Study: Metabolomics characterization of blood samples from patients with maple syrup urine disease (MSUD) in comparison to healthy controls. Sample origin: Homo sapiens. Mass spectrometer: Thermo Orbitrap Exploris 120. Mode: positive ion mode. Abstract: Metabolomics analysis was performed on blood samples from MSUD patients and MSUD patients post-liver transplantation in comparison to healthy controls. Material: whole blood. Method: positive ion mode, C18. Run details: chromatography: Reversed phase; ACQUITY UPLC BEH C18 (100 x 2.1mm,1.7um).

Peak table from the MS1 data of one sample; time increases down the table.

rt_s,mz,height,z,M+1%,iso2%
81,306.165,9.5e5,-,-,-
81,284.160,8.8e5,-,-,-
82,128.019,9.4e6,-,-,-
82,132.077,3.7e6,-,-,-
82,464.080,2.4e6,-,-,-
82,231.631,1.7e6,-,-,-
82,136.076,1.6e6,-,-,-
83,98.984,1.0e7,-,-,-
84,125.112,1.0e7,-,-,-
84,132.077,3.7e6,-,-,-
84,117.074,8.3e5,-,-,-
85,110.009,3.8e6,-,-,-
85,82.066,9.4e6,-,-,-
85,254.161,4.1e6,-,-,-
86,253.118,9.3e5,-,-,-
87,110.009,4.2e6,-,-,-
87,164.074,2.5e6,-,-,-
87,128.019,1.0e7,-,-,-
87,103.112,9.2e6,-,-,-
87,102.092,5.5e6,-,-,-
87,401.213,1.3e6,1,26,-
88,119.086,3.7e6,-,-,-
88,81.070,2.2e6,-,-,-
88,217.154,1.2e6,-,-,-
89,124.106,2.8e6,-,-,-
89,114.091,3.8e6,1,10,-
91,128.019,1.1e7,-,-,-
92,82.066,9.8e6,-,-,-
92,103.054,5.6e6,-,-,-
92,124.106,3.7e6,-,-,-
92,251.665,1.2e6,2,44,-
92,107.080,2.3e6,-,-,-
93,149.048,8.3e5,-,-,-
93,134.045,1.7e6,-,-,-
93,307.064,9.9e5,-,-,-
93,285.082,1.7e6,-,-,-
93,323.038,1.4e6,-,-,-
93,135.074,1.1e6,-,-,-
94,132.077,2.7e6,-,-,-
94,88.076,6.7e6,-,-,-
94,153.040,3.3e6,-,-,-
94,297.107,2.4e6,-,-,-
94,105.070,7.9e5,-,-,-
95,105.067,1.3e6,-,-,-
95,271.074,2.8e6,-,-,-
95,93.070,1.4e6,-,-,-
96,79.055,1.2e6,-,-,-
96,171.078,2.2e6,-,-,-
96,99.081,1.4e6,-,-,-
97,95.049,6.7e6,-,-,-
97,139.112,1.3e6,-,-,-
97,209.073,2.4e6,-,-,-
97,101.060,1.3e6,-,-,-
97,104.115,8.4e5,-,-,-
98,82.066,1.0e7,-,-,-
98,121.065,6.8e6,-,-,-
98,166.076,3.7e6,-,-,-
98,98.068,2.7e6,-,-,-
98,111.074,2.3e6,-,-,-
98,94.073,1.6e6,-,-,-
98,445.119,1.2e6,-,-,-
98,91.058,7.2e6,-,-,-
98,193.099,6.2e6,1,12,-
98,112.081,4.3e6,-,-,-
98,154.091,3.0e6,-,-,-
98,79.076,2.3e6,-,-,-
98,97.062,2.2e6,-,-,-
98,172.114,1.8e6,-,-,-
98,307.155,1.4e6,-,-,-
98,153.085,1.3e6,-,-,-
98,95.080,1.2e6,-,-,-
98,239.092,1.2e6,-,-,-
98,179.106,9.5e5,-,-,-
98,362.154,8.2e5,-,-,-
98,97.095,8.0e5,-,-,-
99,106.073,1.1e7,1,8,-
99,123.100,1.2e6,-,-,-
99,102.092,5.9e6,-,-,-
99,183.080,4.7e6,-,-,-
99,108.086,3.9e6,-,-,-
99,105.067,2.8e6,-,-,-
99,134.068,1.3e6,-,-,-
99,214.058,1.3e6,-,-,-
99,122.068,9.8e5,-,-,-
99,355.069,9.0e5,-,-,-
100,170.111,9.9e6,-,-,-
100,103.112,8.9e6,-,-,-
100,114.073,7.9e6,-,-,-
100,189.097,3.6e6,-,-,-
100,135.074,3.5e6,-,-,-
100,167.083,3.3e6,-,-,-
100,166.099,1.7e6,-,-,-
100,95.086,1.4e6,-,-,-
100,86.097,5.7e6,-,-,-
100,163.075,2.9e6,-,-,-
100,102.047,2.5e6,-,-,-
100,127.112,1.9e6,-,-,-
100,77.039,1.7e6,-,-,-
100,108.083,1.4e6,-,-,-
100,136.080,1.3e6,-,-,-
100,99.075,1.1e6,-,-,-
100,121.065,7.9e6,-,-,-
100,168.090,2.7e6,-,-,-
100,119.073,2.5e6,-,-,-
100,173.121,1.8e6,-,-,-
100,171.099,1.3e6,-,-,-
100,205.195,9.2e5,-,-,-
101,131.049,1.1e7,-,-,-
101,93.070,4.1e6,-,-,-
101,79.055,2.6e6,-,-,-
101,234.061,2.4e6,-,-,-
101,226.024,1.0e6,-,-,-
102,188.068,1.2e7,1,10,-
102,91.055,9.8e6,-,-,-
102,107.049,8.9e6,1,10,-
102,149.060,7.0e6,-,-,-
102,110.009,6.5e6,-,-,-
102,204.042,4.1e6,-,-,-
102,121.078,2.0e6,-,-,-
102,167.083,3.0e6,-,-,-
102,105.070,1.7e6,-,-,-
102,148.076,9.4e5,-,-,-
102,87.044,8.0e5,-,-,-
103,120.086,3.3e6,-,-,-
103,136.075,7.9e5,-,-,-
103,121.065,7.2e6,-,-,-
103,120.105,3.1e6,-,-,-
103,120.076,2.6e6,-,-,-
103,302.124,2.0e6,-,-,-
103,210.050,1.8e6,-,-,-
103,121.087,1.0e6,-,-,-
104,118.065,2.7e6,-,-,-
104,163.112,2.0e6,-,-,-
104,171.109,1.4e6,-,-,-
104,132.052,1.1e6,-,-,-
104,163.028,8.2e5,-,-,-
104,166.079,5.7e6,-,-,-
104,87.994,8.7e5,-,-,-
104,83.049,8.4e5,-,-,-
105,82.066,1.1e7,-,-,-
105,166.048,4.2e6,-,-,-
105,120.057,2.8e6,-,-,-
105,145.049,2.6e6,-,-,-
105,101.096,9.5e5,-,-,-
106,166.127,3.8e6,-,-,-
106,120.106,1.8e6,-,-,-
106,77.039,9.7e5,-,-,-
107,175.001,7.7e6,-,-,-
107,132.077,1.7e6,-,-,-
107,110.071,8.0e5,-,-,-
107,97.065,2.0e6,-,-,-
108,83.049,7.9e5,-,-,-
108,129.040,1.7e6,-,-,-
108,87.081,1.6e6,-,-,-
108,136.021,1.2e6,-,-,-
108,94.065,1.1e6,-,-,-
109,110.009,7.8e6,-,-,-
109,102.092,5.2e6,-,-,-
109,88.991,1.1e6,-,-,-
110,166.048,1.2e6,-,-,-
110,221.153,1.0e6,-,-,-
110,82.066,1.1e7,-,-,-
110,105.003,9.4e6,-,-,-
110,147.050,7.4e6,1,15,17
110,127.039,1.9e6,-,-,-
111,114.073,6.7e6,-,-,-
112,102.092,5.5e6,-,-,-
112,104.107,7.2e6,-,-,-
112,88.076,6.7e6,-,-,-
112,86.993,5.6e6,-,-,-
112,137.060,1.9e6,-,-,-
112,132.077,1.7e6,-,-,-
112,153.127,1.0e6,-,-,-
113,195.065,8.9e5,-,-,-
113,103.054,1.2e7,-,-,-
113,105.004,9.7e6,-,-,-
113,111.117,2.5e6,-,-,-
114,86.097,5.2e6,-,-,-
114,184.969,1.4e6,-,-,-
114,82.538,7.2e6,-,-,-
115,91.058,7.5e6,-,-,-
115,136.076,8.1e5,-,-,-
115,114.091,4.6e6,-,-,-
115,106.004,1.4e6,-,-,-
115,86.060,8.7e5,-,-,-
116,165.061,1.2e6,-,-,-
116,123.014,1.2e6,-,-,-
116,103.112,8.0e6,-,-,-
116,120.066,1.9e6,-,-,-
116,146.030,1.5e6,-,-,-
117,118.086,7.6e6,-,-,-
117,107.001,1.7e6,-,-,-
117,134.045,1.6e6,-,-,-
117,159.969,1.2e6,-,-,-
117,163.045,9.3e5,-,-,-
117,105.004,9.5e6,-,-,-
117,110.009,8.0e6,-,-,-
117,82.537,5.5e6,-,-,-
117,161.096,4.6e6,-,-,-
117,114.091,4.6e6,-,-,-
117,119.086,4.0e6,-,-,-
117,199.169,2.2e6,-,-,-
117,145.034,1.9e6,-,-,-
117,132.077,1.5e6,-,-,-
117,179.990,1.2e6,-,-,-
117,129.127,1.2e6,-,-,-
117,137.132,9.1e5,-,-,-
118,145.122,1.4e6,-,-,-
119,88.076,6.7e6,-,-,-
120,82.066,1.1e7,-,-,-
120,130.017,3.1e6,1,16,-
121,114.073,8.1e6,-,-,-
121,110.009,8.1e6,-,-,-
121,177.024,2.3e6,1,14,19
121,362.155,1.2e6,-,-,-
122,114.091,4.8e6,-,-,-
122,73.065,3.4e6,-,-,-
122,83.038,1.7e6,-,-,-
123,100.025,4.0e6,-,-,-
123,132.077,1.9e6,-,-,-
123,113.035,2.2e6,-,-,-
123,97.065,1.9e6,-,-,-
124,97.008,7.9e5,-,-,-
124,88.076,7.0e6,-,-,-
124,130.050,1.7e6,-,-,-
124,95.049,1.8e6,-,-,-
125,224.128,5.4e6,-,-,-
125,114.091,5.1e6,-,-,-
125,141.958,2.6e6,-,-,-
125,159.014,2.4e6,-,-,-
125,222.112,2.3e6,-,-,-
125,113.035,2.1e6,-,-,-
125,143.106,8.2e5,-,-,-
125,103.112,6.5e6,-,-,-
125,109.101,2.0e6,-,-,-
125,136.076,8.6e5,-,-,-
126,110.009,8.0e6,-,-,-
127,82.066,1.1e7,-,-,-
128,136.075,8.7e5,-,-,-
128,201.008,8.3e5,-,-,-
129,149.023,1.1e7,-,-,-
129,163.039,5.0e6,-,-,-
129,74.061,2.7e6,-,-,-
129,100.025,5.3e6,-,-,-
129,182.103,1.4e6,-,-,-
131,123.040,2.8e6,-,-,-
132,82.014,3.7e6,-,-,-
132,200.040,9.1e5,-,-,-
132,94.546,9.1e5,-,-,-
133,114.091,6.4e6,-,-,-
133,419.176,2.8e6,1,20,-
133,74.061,2.5e6,-,-,-
133,136.076,1.0e6,-,-,-
133,82.066,1.2e7,-,-,-
133,123.040,3.3e6,-,-,-
133,219.133,1.7e6,-,-,-
133,287.076,1.0e6,-,-,-
134,110.009,8.3e6,-,-,-
134,94.546,1.5e6,-,-,-
134,102.022,1.3e6,-,-,-
134,94.045,9.9e6,1,13,-
134,194.117,1.9e6,-,-,-
134,136.076,8.8e5,-,-,-
135,82.014,4.3e6,-,-,-
135,250.093,1.8e6,1,15,-
135,114.073,8.7e6,-,-,-
136,90.526,4.0e6,-,-,-
136,113.964,1.7e6,-,-,-
136,94.045,1.1e7,-,-,-
136,212.121,1.8e6,2,25,-
136,246.144,1.1e6,-,-,-
137,102.092,8.0e6,-,-,-
137,123.040,4.1e6,-,-,-
137,295.128,1.2e6,-,-,-
137,82.014,4.7e6,-,-,-
139,142.071,1.4e6,-,-,-
139,136.076,1.1e6,-,-,-
140,101.025,1.2e6,-,-,-
140,440.965,2.0e6,2,60,-
140,587.618,1.8e6,3,82,-
140,98.512,1.2e6,-,-,-
140,260.160,8.4e5,-,-,-
140,100.025,7.6e6,1,3,-
140,441.215,2.0e6,-,-,-
141,73.532,5.8e6,-,-,-
141,83.536,4.7e6,-,-,-
141,86.097,5.3e6,-,-,-
141,119.086,2.7e6,-,-,-
142,88.076,6.0e6,-,-,-
142,381.721,1.3e6,2,36,-
142,209.126,1.1e6,2,23,-
142,254.816,1.8e6,3,40,-
142,544.920,8.6e5,3,84,-
143,100.025,7.2e6,-,-,-
143,118.035,1.2e6,-,-,-
143,346.516,9.0e5,3,94,-
143,123.040,4.9e6,1,15,-
143,170.081,8.0e5,-,-,-
144,474.239,1.3e6,-,-,-
144,473.988,1.2e6,2,58,-
144,85.029,9.3e5,-,-,-
144,208.647,9.1e5,-,-,-
145,355.676,5.2e6,2,34,-
145,386.555,4.8e6,3,48,-
145,318.166,2.4e6,2,21,-
145,233.099,9.1e5,-,-,-
145,295.181,2.7e6,2,21,-
145,203.139,1.5e6,-,-,-
145,579.329,9.5e5,2,86,-
145,344.581,9.5e5,-,-,-
145,287.165,8.2e5,-,-,-
146,490.712,4.8e6,2,40,-
146,180.088,1.8e6,-,-,-
146,655.651,1.2e6,3,61,-
146,355.565,1.1e6,2,33,-
146,376.170,1.1e6,-,-,-
146,237.123,1.0e6,-,-,-
146,415.221,9.2e5,3,42,-
146,223.107,1.2e7,1,12,-
146,86.097,6.4e6,-,-,-
146,242.099,2.6e6,-,-,-
146,346.196,2.1e6,-,-,-
146,142.060,1.2e6,-,-,-
146,136.076,1.2e6,-,-,-
146,202.107,9.7e5,-,-,-
146,403.851,8.0e5,3,82,-
147,189.123,5.9e6,1,9,-
147,176.074,4.8e6,1,9,-
147,249.126,1.9e6,-,-,-
147,137.060,1.8e6,-,-,-
147,384.187,5.1e6,2,38,-
147,196.097,3.0e6,-,-,-
147,224.631,8.0e5,-,-,-
148,233.149,1.9e6,-,-,-
148,136.076,1.2e6,-,-,-
148,272.160,8.4e5,-,-,-
148,312.191,1.4e6,-,-,-
148,452.177,1.4e6,-,-,-
148,394.171,1.4e6,1,34,-
148,95.049,1.1e6,-,-,-
148,488.732,9.0e5,2,74,-
148,123.055,3.6e6,1,9,-
148,319.945,1.2e6,2,40,-
148,320.196,8.8e5,-,-,-
149,100.025,6.2e6,-,-,-
149,103.112,5.9e6,-,-,-
149,201.123,2.6e6,1,8,-
149,336.155,8.7e5,-,-,-
149,212.092,8.5e5,-,-,-
149,262.614,8.1e5,-,-,-
149,100.076,2.1e6,-,-,-
149,360.212,1.2e6,-,-,-
150,102.092,8.0e6,-,-,-
150,317.181,1.7e6,-,-,-
150,84.067,1.4e6,-,-,-
150,195.123,8.7e5,-,-,-
150,432.701,5.1e6,2,48,-
150,261.144,2.3e6,-,-,-
150,243.134,1.4e6,-,-,-
150,271.176,9.8e5,-,-,-
150,465.784,9.0e5,-,-,-
151,384.114,3.9e6,1,17,-
151,278.156,1.5e6,-,-,-
151,252.072,1.5e6,-,-,-
151,373.207,1.2e6,-,-,-
151,310.858,9.6e5,3,85,-
151,419.705,6.1e6,2,42,-
151,370.539,3.7e6,3,63,-
151,125.112,3.4e6,1,13,-
151,231.170,1.7e6,-,-,-
151,278.407,1.3e6,-,-,-
151,361.171,1.3e6,-,-,-
151,304.150,1.1e6,-,-,-
151,527.282,9.1e5,-,-,-
152,375.678,1.7e6,-,-,-
153,100.025,6.6e6,-,-,-
153,416.723,1.0e6,2,42,-
153,88.076,6.0e6,-,-,-
153,349.200,8.7e5,-,-,-
153,334.212,8.3e5,-,-,-
154,375.187,1.2e7,2,35,-
154,344.181,8.8e5,-,-,-
154,417.245,8.7e6,1,21,-
154,276.180,7.1e6,1,11,-
154,103.112,6.7e6,-,-,-
154,346.677,5.1e6,2,31,-
154,118.086,4.0e6,-,-,-
154,365.191,1.2e6,2,41,-
154,334.160,1.2e6,-,-,-
154,386.171,1.0e6,2,52,-
154,270.192,8.7e5,-,-,-
155,114.074,8.3e6,-,-,-
155,515.740,8.1e5,-,-,-
155,102.092,8.7e6,-,-,-
155,100.025,6.7e6,-,-,-
155,82.014,4.6e6,-,-,-
155,246.144,3.7e6,1,10,-
155,176.074,3.4e6,-,-,-
155,81.070,1.9e6,-,-,-
156,229.154,5.1e6,-,-,-
